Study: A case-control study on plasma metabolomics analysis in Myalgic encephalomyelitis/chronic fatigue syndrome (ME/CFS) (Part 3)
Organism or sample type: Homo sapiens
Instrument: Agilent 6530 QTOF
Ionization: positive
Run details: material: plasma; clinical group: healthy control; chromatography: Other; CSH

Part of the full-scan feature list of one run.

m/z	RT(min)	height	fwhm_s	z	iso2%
732.664	10.21	8.1e3	9	-	-
810.742	10.21	7.2e3	6	1	-
733.667	10.21	6.7e3	6	-	-
783.725	10.21	5.4e3	8	1	-
228.105	10.21	4.8e3	14	-	-
302.144	10.21	3.5e3	8	-	-
165.112	10.21	3.1e3	3	-	-
136.072	10.21	2.4e3	4	-	-
975.814	10.22	9.1e3	17	-	-
746.681	10.22	7.5e3	7	-	-
813.689	10.22	2.9e3	4	1	-
953.768	10.23	7.0e3	9	-	-
964.824	10.23	4.5e3	5	1	-
837.754	10.23	3.2e3	6	-	-
383.330	10.23	2.3e3	11	-	-
839.710	10.24	7.8e3	10	1	-
435.320	10.24	3.7e3	22	-	-
532.901	10.24	5.8e3	10	-	-
135.084	10.24	5.8e3	12	-	-
920.845	10.24	4.4e3	7	-	-
269.248	10.24	2.7e3	10	-	-
929.810	10.25	1.1e4	4	-	-
1032.893	10.25	6.5e3	7	1	-
267.255	10.25	5.7e3	8	-	-
891.796	10.25	5.0e3	4	-	-
752.565	10.25	3.2e3	39	-	-
159.031	10.25	2.7e3	8	-	-
256.822	10.25	2.4e3	13	-	-
592.953	10.26	3.5e3	8	-	-
924.008	10.26	3.2e3	9	-	-
283.262	10.26	2.9e3	22	-	-
946.868	10.27	7.7e3	7	1	-
138.126	10.27	5.2e3	12	-	-
453.228	10.27	5.0e3	8	-	-
254.240	10.27	2.6e3	11	-	-
440.213	10.28	3.4e3	5	-	-
550.625	10.29	3.0e3	4	-	-
933.853	10.29	3.5e3	7	-	-
533.906	10.30	2.9e3	18	-	-
1020.891	10.31	8.5e3	5	-	-
197.176	10.31	7.3e3	11	-	-
255.234	10.31	6.1e3	13	-	-
242.225	10.31	5.4e3	4	-	-
1350.367	10.31	4.8e3	6	1	-
523.881	10.31	4.1e3	46	-	-
338.093	10.31	3.1e3	8	-	-
283.259	10.31	2.7e3	5	-	-
151.095	10.31	2.4e3	21	-	-
724.694	10.32	6.6e3	3	1	-
269.250	10.32	3.2e3	8	-	-
252.226	10.32	2.6e3	8	-	-
710.679	10.33	5.5e3	3	1	-
138.906	10.33	3.9e3	10	-	-
1034.900	10.33	3.5e3	10	-	-
891.749	10.34	8.3e3	5	-	-
972.881	10.34	3.8e3	6	-	-
682.649	10.34	3.3e3	2	-	-
716.633	10.34	9.1e3	5	-	-
1268.122	10.34	8.6e3	3	1	-
645.558	10.34	6.3e3	3	1	-
1242.107	10.34	3.9e3	2	1	-
1034.913	10.34	3.8e3	5	1	-
992.903	10.34	3.5e3	4	-	-
915.803	10.34	3.4e3	2	-	-
198.861	10.34	2.6e3	11	-	-
779.594	10.34	2.4e3	9	-	-
955.832	10.35	8.8e3	6	-	-
967.847	10.35	4.8e3	7	-	-
368.274	10.35	3.4e3	2	-	-
1022.892	10.35	2.8e3	2	-	-
1294.137	10.36	9.6e3	4	1	56
464.372	10.36	6.3e3	33	1	-
352.248	10.36	5.9e3	30	-	-
704.631	10.36	3.8e3	6	1	-
987.713	10.36	3.1e3	8	-	-
920.722	10.36	2.5e3	2	-	-
936.802	10.37	7.3e3	9	1	-
675.604	10.37	2.5e3	2	-	-
1021.904	10.38	5.3e3	10	-	-
752.558	10.38	2.6e3	4	-	-
962.697	10.38	2.4e3	3	1	-
126.105	10.38	2.4e3	4	-	-
708.664	10.39	1.1e4	7	-	-
195.124	10.39	4.6e3	5	-	-
246.237	10.39	3.2e3	5	-	-
991.919	10.39	2.9e3	5	-	-
908.853	10.39	7.8e3	5	-	-
393.290	10.39	7.2e3	9	-	-
847.447	10.39	5.1e3	5	1	-
802.699	10.39	4.3e3	5	1	-
261.144	10.39	3.6e3	3	-	-
350.252	10.39	3.3e3	3	-	-
233.225	10.39	3.1e3	5	-	-
1379.116	10.39	2.7e3	6	-	-
134.100	10.39	2.3e3	10	-	-
195.121	10.40	5.1e3	12	-	-
367.327	10.40	4.5e3	5	-	-
230.139	10.40	4.5e3	34	-	-
845.449	10.40	4.4e3	7	-	-
965.830	10.40	3.2e3	7	-	-
272.262	10.40	3.0e3	4	-	-
663.455	10.41	1.0e4	10	1	-
675.597	10.41	3.5e3	3	-	-
153.135	10.41	3.5e3	6	-	-
203.177	10.41	2.8e3	5	-	-
419.313	10.41	2.8e3	5	-	-
271.239	10.41	2.5e3	4	-	-
313.289	10.42	5.2e3	5	-	-
255.230	10.42	2.9e3	5	-	-
229.190	10.42	2.4e3	6	-	-
674.584	10.43	1.0e4	7	-	-
709.665	10.43	7.4e3	6	1	-
801.695	10.43	7.0e3	5	-	-
664.457	10.43	6.7e3	9	-	-
651.598	10.43	6.3e3	6	-	-
243.210	10.43	5.8e3	7	-	-
300.288	10.43	5.2e3	32	-	-
205.190	10.43	4.4e3	4	-	-
843.683	10.43	3.2e3	5	-	-
647.577	10.43	3.1e3	5	-	-
217.194	10.43	2.4e3	3	-	-
863.781	10.44	9.0e3	6	-	-
386.376	10.44	6.9e3	7	-	-
178.121	10.44	4.4e3	19	-	-
175.147	10.44	3.2e3	6	-	-
126.109	10.44	2.7e3	4	-	-
228.207	10.44	2.6e3	4	-	-
838.775	10.44	2.5e3	5	-	-
257.226	10.44	6.2e3	5	-	-
161.131	10.44	4.6e3	7	-	-
230.142	10.44	4.4e3	8	-	-
885.681	10.44	3.3e3	3	-	-
259.241	10.44	2.8e3	4	-	-
242.121	10.45	7.6e3	14	-	-
865.795	10.45	5.6e3	5	-	-
219.208	10.45	4.5e3	6	-	-
913.685	10.45	4.4e3	4	1	-
911.855	10.45	3.0e3	4	-	-
368.428	10.45	2.5e3	6	-	-
394.291	10.45	2.4e3	4	-	-
924.028	10.45	2.3e3	4	-	-
697.591	10.46	8.1e3	5	1	-
188.054	10.46	7.3e3	10	-	-
911.692	10.46	7.2e3	4	-	-
194.118	10.46	5.5e3	12	-	-
258.097	10.46	5.2e3	10	-	-
236.167	10.46	4.8e3	30	-	-
1658.452	10.46	3.6e3	4	1	109
272.263	10.46	2.9e3	4	-	-
270.022	10.46	2.9e3	6	-	-
966.824	10.46	2.7e3	3	-	-
910.833	10.46	2.6e3	8	-	-
869.699	10.47	7.5e3	7	1	-
995.656	10.47	3.7e3	7	1	-
975.823	10.47	3.5e3	5	-	-
1055.616	10.47	3.0e3	9	1	-
773.688	10.47	2.6e3	4	-	-
1684.458	10.48	9.5e3	5	1	85
228.106	10.48	5.8e3	18	-	-
275.276	10.48	3.9e3	6	-	-
165.113	10.48	3.2e3	18	-	-
1053.618	10.48	2.9e3	8	-	-
300.146	10.49	9.1e3	10	-	-
976.827	10.49	6.5e3	31	-	-
350.253	10.49	3.8e3	8	-	-
962.888	10.49	3.7e3	7	-	-
772.679	10.49	3.3e3	9	-	-
980.853	10.49	2.6e3	2	-	-
559.946	10.50	3.0e3	6	-	-
885.823	10.50	2.6e3	4	-	-
941.823	10.51	8.3e3	7	-	-
136.065	10.51	3.1e3	3	-	-
465.379	10.51	2.4e3	7	-	-
195.122	10.52	4.6e3	7	-	-
239.150	10.52	3.7e3	17	-	-
857.758	10.52	3.5e3	5	-	-
949.867	10.52	3.3e3	3	-	-
924.019	10.52	3.1e3	7	-	-
997.660	10.52	2.9e3	7	-	-
996.668	10.52	2.9e3	6	-	-
977.831	10.53	7.2e3	18	1	-
153.137	10.53	4.3e3	16	-	-
974.888	10.53	4.4e3	2	-	-
303.307	10.54	4.3e3	90	-	-
938.806	10.55	7.2e3	12	1	-
381.286	10.55	3.3e3	6	-	-
778.590	10.55	2.5e3	15	-	-
166.104	10.55	2.4e3	7	-	-
963.718	10.56	6.4e3	7	1	-
390.284	10.56	3.0e3	32	-	-
883.772	10.56	2.4e3	4	-	-
921.732	10.57	6.7e3	6	1	-
548.928	10.57	3.1e3	4	-	-
283.260	10.57	2.6e3	11	-	-
135.084	10.58	6.5e3	22	-	-
908.820	10.58	6.4e3	3	-	-
1425.390	10.58	5.4e3	5	1	92
1424.391	10.58	3.7e3	6	-	-
533.901	10.58	3.1e3	14	-	-
228.211	10.59	6.3e3	4	-	-
834.754	10.59	4.2e3	7	-	-
302.145	10.59	3.2e3	4	-	-
272.259	10.59	3.2e3	3	-	-
242.223	10.60	3.5e3	6	-	-
254.240	10.60	3.2e3	5	-	-
842.734	10.61	6.0e3	8	1	-
718.650	10.61	3.5e3	5	-	-
368.270	10.61	3.2e3	18	-	-
560.951	10.61	3.2e3	22	-	-
256.822	10.61	2.7e3	5	-	-
544.923	10.61	2.4e3	14	-	-
860.771	10.62	9.9e3	6	-	-
1020.894	10.62	6.3e3	7	1	-
680.636	10.62	6.1e3	7	-	-
238.207	10.62	2.9e3	7	-	-
752.566	10.63	2.8e3	19	-	-
196.864	10.63	2.4e3	16	-	-
195.126	10.63	3.5e3	4	-	-
269.252	10.63	2.8e3	14	-	-
748.040	10.63	2.7e3	36	-	-
494.411	10.63	2.3e3	9	-	-
841.726	10.64	8.9e3	8	-	-
861.775	10.64	6.3e3	7	-	-
383.362	10.64	5.5e3	4	-	-
881.797	10.64	4.4e3	4	-	-
681.637	10.64	3.9e3	4	-	-
550.627	10.64	3.4e3	19	1	-
737.698	10.64	2.9e3	11	-	-
413.267	10.65	4.9e3	18	-	-
1021.900	10.65	4.5e3	8	-	-
654.620	10.65	3.8e3	6	-	-
736.696	10.65	3.8e3	13	-	-
883.722	10.65	2.6e3	3	-	-
724.695	10.65	2.5e3	6	-	-
750.709	10.66	7.2e3	12	1	-
352.248	10.66	5.3e3	18	-	-
935.870	10.66	5.0e3	9	-	-
669.636	10.66	4.8e3	5	-	-
822.750	10.66	3.0e3	4	1	-
140.904	10.66	2.6e3	9	-	-
931.813	10.67	1.2e4	7	-	-
668.631	10.67	6.4e3	7	-	-
606.974	10.67	3.5e3	18	-	-
738.709	10.67	3.1e3	6	1	-
1034.911	10.67	2.9e3	7	-	-
752.557	10.67	2.8e3	6	-	-
778.589	10.67	2.7e3	7	-	-
905.790	10.68	1.1e4	2	-	-
252.225	10.68	3.4e3	10	-	-
752.722	10.68	3.3e3	9	-	-
199.174	10.68	2.8e3	18	-	-
547.926	10.68	7.5e3	23	1	-
974.905	10.70	7.4e3	10	-	-
559.950	10.70	4.4e3	37	-	-
300.284	10.70	3.1e3	6	-	-
238.211	10.71	3.8e3	14	-	-
187.060	10.72	7.1e3	16	-	-
957.831	10.72	3.8e3	9	-	-
178.121	10.72	2.9e3	6	-	-
267.254	10.73	6.6e3	15	-	-
195.123	10.73	3.9e3	8	-	-
453.229	10.73	6.4e3	15	-	-
138.126	10.73	3.9e3	22	-	-
520.887	10.73	2.9e3	19	-	-
1022.908	10.74	8.9e3	9	1	36
197.177	10.74	8.1e3	16	-	-
942.848	10.74	4.6e3	4	-	-
252.229	10.74	2.9e3	11	-	-
1036.926	10.75	5.8e3	9	1	33
138.906	10.75	4.0e3	14	-	-
256.819	10.75	3.3e3	9	-	-
764.720	10.75	2.3e3	5	-	-
694.653	10.76	5.5e3	7	-	-
532.902	10.76	5.5e3	19	1	-
242.224	10.76	4.5e3	9	-	-
909.856	10.76	4.2e3	4	-	-
338.092	10.76	3.6e3	12	-	-
228.104	10.77	3.9e3	9	-	-
980.852	10.77	3.0e3	10	-	-
136.068	10.77	2.9e3	7	-	-
778.740	10.77	2.7e3	3	1	-
968.860	10.78	7.9e3	4	1	-
566.946	10.78	3.7e3	15	-	-
390.284	10.78	3.6e3	7	-	-
943.840	10.78	2.3e3	5	-	-
551.930	10.79	4.1e3	20	-	-
188.057	10.79	3.5e3	4	-	-
592.963	10.79	2.4e3	5	-	-
566.953	10.80	3.0e3	8	-	-
214.089	10.80	2.5e3	4	-	-
265.144	10.81	2.3e3	5	-	-
1689.522	10.82	1.1e4	6	1	-
397.385	10.82	3.0e3	3	-	-
778.604	10.83	2.4e3	6	1	-
916.840	10.83	4.6e3	6	-	-
978.865	10.83	4.6e3	4	-	-
275.276	10.83	3.9e3	31	-	-
1055.652	10.83	2.6e3	6	-	-
300.147	10.84	9.4e3	15	-	-
1688.521	10.84	8.4e3	4	-	-
1499.434	10.84	8.1e3	3	1	91
352.252	10.84	5.3e3	9	1	-
979.860	10.84	4.6e3	4	1	-
532.908	10.84	4.2e3	7	-	-
664.463	10.84	4.1e3	3	-	-
886.857	10.84	2.9e3	2	-	-
913.714	10.85	4.4e3	6	-	-
228.107	10.86	6.4e3	8	-	-
940.830	10.86	5.4e3	10	-	-
1498.432	10.86	5.4e3	5	-	-
258.100	10.86	4.5e3	12	-	-
999.697	10.86	3.4e3	5	-	-
393.297	10.86	3.2e3	4	-	-
915.713	10.86	3.0e3	5	-	-
830.737	10.87	3.9e3	4	-	-
752.576	10.87	2.9e3	5	-	-
667.634	10.87	2.5e3	4	-	-
603.543	10.87	2.3e3	6	-	-
871.728	10.88	6.7e3	7	1	-
827.792	10.88	6.2e3	6	-	-
577.525	10.88	6.2e3	5	1	-
997.687	10.88	4.0e3	7	-	-
765.591	10.88	4.0e3	5	-	-
885.786	10.88	3.7e3	10	-	-
165.114	10.88	2.6e3	15	-	-
663.461	10.88	7.3e3	8	1	-
242.123	10.88	6.5e3	9	-	-
924.762	10.88	5.4e3	7	-	-
912.886	10.88	5.3e3	4	-	-
194.118	10.88	5.1e3	12	-	-
523.888	10.88	3.3e3	7	-	-
951.880	10.88	2.9e3	4	-	-
999.685	10.89	2.8e3	5	1	-
126.109	10.89	2.7e3	7	-	-
368.422	10.89	2.4e3	4	-	-
159.031	10.89	2.3e3	8	-	-
150.026	10.90	4.5e3	6	-	-
943.852	10.91	9.7e3	6	-	-
206.091	10.91	7.9e3	11	-	-
965.738	10.91	7.5e3	7	1	55
651.614	10.91	4.7e3	6	1	-
281.166	10.91	4.1e3	7	-	-
1057.644	10.91	3.9e3	8	-	-
696.658	10.91	3.4e3	7	-	-
205.187	10.91	2.8e3	22	-	-
386.378	10.91	2.7e3	6	-	-
1056.656	10.91	2.4e3	2	-	-
383.326	10.92	2.4e3	7	-	-
955.850	10.92	6.5e3	15	1	39
464.375	10.92	5.9e3	21	1	-
989.925	10.92	5.7e3	8	-	-
1300.189	10.92	5.2e3	4	-	-
710.689	10.92	2.5e3	8	-	-
695.656	10.93	4.4e3	4	-	-
923.867	10.93	3.7e3	2	-	-
666.616	10.93	3.5e3	5	-	-
494.409	10.93	2.4e3	25	-	-
923.747	10.94	7.9e3	3	-	-
724.696	10.94	3.4e3	5	1	-
970.863	10.94	2.3e3	4	-	-
352.248	10.95	6.9e3	7	-	-
752.723	10.95	6.8e3	6	-	-
738.718	10.95	5.4e3	10	1	23
272.257	10.95	2.7e3	3	-	-
414.273	10.97	2.4e3	5	-	-
753.731	10.97	2.9e3	6	-	-
985.896	10.97	2.9e3	7	-	-
970.878	10.97	2.7e3	6	-	-
853.790	10.97	2.5e3	2	-	-
1012.926	10.98	6.0e3	8	1	-
255.238	10.98	5.7e3	4	-	-
976.923	10.98	4.9e3	3	-	-
778.594	10.98	3.1e3	10	1	-
178.118	10.99	2.5e3	15	-	-
146.070	10.99	2.5e3	4	-	-
533.903	11.00	3.2e3	6	-	-
863.789	11.01	1.1e4	6	-	-
889.803	11.01	5.1e3	7	-	-
950.900	11.01	4.6e3	11	1	-
957.864	11.01	2.3e3	2	-	-
242.225	11.02	4.2e3	9	-	-
1001.939	11.02	3.4e3	4	-	-
942.915	11.02	1.0e4	6	-	-
303.307	11.02	4.4e3	63	-	-
895.778	11.03	1.1e4	7	-	-
912.880	11.03	1.1e4	7	-	-
938.901	11.03	8.9e3	7	-	-
187.059	11.03	7.0e3	46	-	-
368.267	11.03	2.9e3	12	-	-
134.100	11.04	3.2e3	34	-	-
923.860	11.04	2.9e3	4	-	-
873.815	11.05	3.6e3	3	-	-
695.147	11.06	5.2e3	13	-	-
907.828	11.06	5.1e3	4	-	-
548.927	11.06	3.7e3	13	-	-
1025.922	11.06	2.4e3	6	-	-
916.832	11.07	9.6e3	11	-	-
952.908	11.07	5.6e3	5	-	-
913.878	11.07	4.5e3	6	-	-
238.211	11.07	4.3e3	25	-	-
